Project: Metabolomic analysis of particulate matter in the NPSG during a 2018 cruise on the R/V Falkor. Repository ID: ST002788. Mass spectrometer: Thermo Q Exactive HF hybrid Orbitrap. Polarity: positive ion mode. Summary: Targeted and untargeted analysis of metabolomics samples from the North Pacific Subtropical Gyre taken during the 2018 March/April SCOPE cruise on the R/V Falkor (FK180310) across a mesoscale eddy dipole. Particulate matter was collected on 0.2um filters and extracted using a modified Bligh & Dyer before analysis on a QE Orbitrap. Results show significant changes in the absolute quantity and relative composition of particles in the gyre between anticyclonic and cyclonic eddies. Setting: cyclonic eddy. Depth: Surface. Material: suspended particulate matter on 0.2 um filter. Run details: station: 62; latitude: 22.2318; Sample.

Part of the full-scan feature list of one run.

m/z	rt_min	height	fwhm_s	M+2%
141.006	17.72	5.7e4	134	-
231.116	17.75	7.1e4	48	-
436.254	17.75	3.9e4	34	-
100.113	17.77	1.0e5	405	-
149.060	17.77	5.7e4	357	-
179.143	17.77	4.2e4	17	-
95.546	17.77	4.2e4	15	-
153.102	17.77	4.2e4	11	-
143.055	17.78	6.3e4	276	-
280.176	17.78	4.6e4	62	-
338.217	17.80	3.9e4	44	-
299.149	17.80	3.8e4	34	-
141.014	17.83	4.0e4	183	-
183.033	17.83	3.8e4	56	-
297.049	17.83	3.8e4	11	-
352.233	17.83	3.7e4	17	-
414.981	17.83	3.7e4	8	-
143.154	17.84	5.2e4	122	-
225.149	17.84	3.9e4	7	-
284.988	17.86	8.8e4	266	-
244.191	17.86	4.9e4	177	-
272.186	17.86	3.7e4	24	-
266.160	17.90	4.3e4	82	-
251.128	17.95	4.3e4	107	-
153.127	17.95	3.9e4	41	-
145.934	17.96	5.2e4	213	-
132.965	17.96	3.9e4	10	-
352.980	17.96	3.8e4	58	-
125.986	17.98	5.5e4	154	-
184.075	17.99	5.0e4	269	-
278.212	17.99	4.8e4	103	-
147.117	17.99	3.9e4	99	-
184.181	17.99	3.9e4	64	-
185.026	18.01	4.7e4	179	-
232.118	18.01	3.8e4	11	-
173.993	18.02	8.9e4	246	-
95.049	18.05	6.6e4	11	-
165.114	18.07	3.8e4	50	-
231.983	18.10	2.3e5	242	-
156.983	18.10	6.0e4	319	-
185.154	18.10	5.3e4	186	-
94.546	18.12	2.4e5	22	-
269.011	18.12	2.1e5	340	-
171.959	18.12	9.1e4	305	-
253.965	18.12	8.7e4	123	-
238.988	18.12	8.5e4	235	-
104.908	18.12	5.0e4	215	-
140.107	18.12	3.9e4	13	-
60.058	18.15	4.4e4	62	-
91.030	18.15	4.0e4	7	-
233.981	18.16	7.3e4	196	-
411.989	18.16	5.3e4	80	-
224.128	18.16	4.2e4	53	-
192.062	18.18	1.5e5	356	-
232.984	18.18	6.9e4	229	-
222.057	18.19	7.9e4	309	-
247.961	18.19	4.4e4	111	-
98.995	18.21	7.3e4	355	-
140.015	18.21	3.9e4	10	-
279.159	18.21	3.8e4	16	-
115.557	18.30	3.7e4	17	-
142.054	18.31	1.7e5	359	-
273.133	18.31	4.1e4	73	-
202.108	18.31	3.8e4	55	-
367.094	18.33	1.5e5	57	-
143.011	18.33	1.2e5	356	-
95.050	18.33	7.0e4	13	-
130.933	18.33	5.1e4	230	-
240.998	18.34	1.1e5	323	-
396.970	18.36	5.5e4	251	-
132.965	18.36	4.8e4	102	-
316.176	18.36	3.9e4	34	-
157.029	18.41	1.6e5	367	-
94.546	18.42	2.3e5	28	-
237.987	18.42	2.2e5	225	-
167.013	18.42	1.6e5	340	-
95.050	18.44	7.9e4	15	-
176.026	18.44	3.9e4	21	-
84.012	18.45	1.9e5	357	-
309.041	18.45	1.4e5	81	-
239.985	18.45	9.3e4	123	-
436.254	18.45	4.0e4	23	-
154.005	18.45	4.0e4	70	-
136.022	18.48	3.9e4	29	-
141.139	18.51	4.4e4	182	-
128.019	18.57	4.5e4	110	-
352.197	18.57	3.9e4	28	-
157.980	18.59	7.7e4	237	-
418.244	18.59	4.0e4	15	-
127.112	18.59	3.7e4	17	-
83.015	18.60	1.5e5	358	-
95.049	18.60	6.3e4	10	-
222.149	18.60	3.7e4	39	-
112.087	18.65	4.6e4	29	-
183.078	18.65	4.4e4	63	-
169.046	18.67	6.5e4	332	-
94.546	18.73	2.4e5	38	-
95.050	18.74	6.0e4	8	-
307.956	18.74	3.7e4	20	-
115.123	18.77	9.0e4	407	-
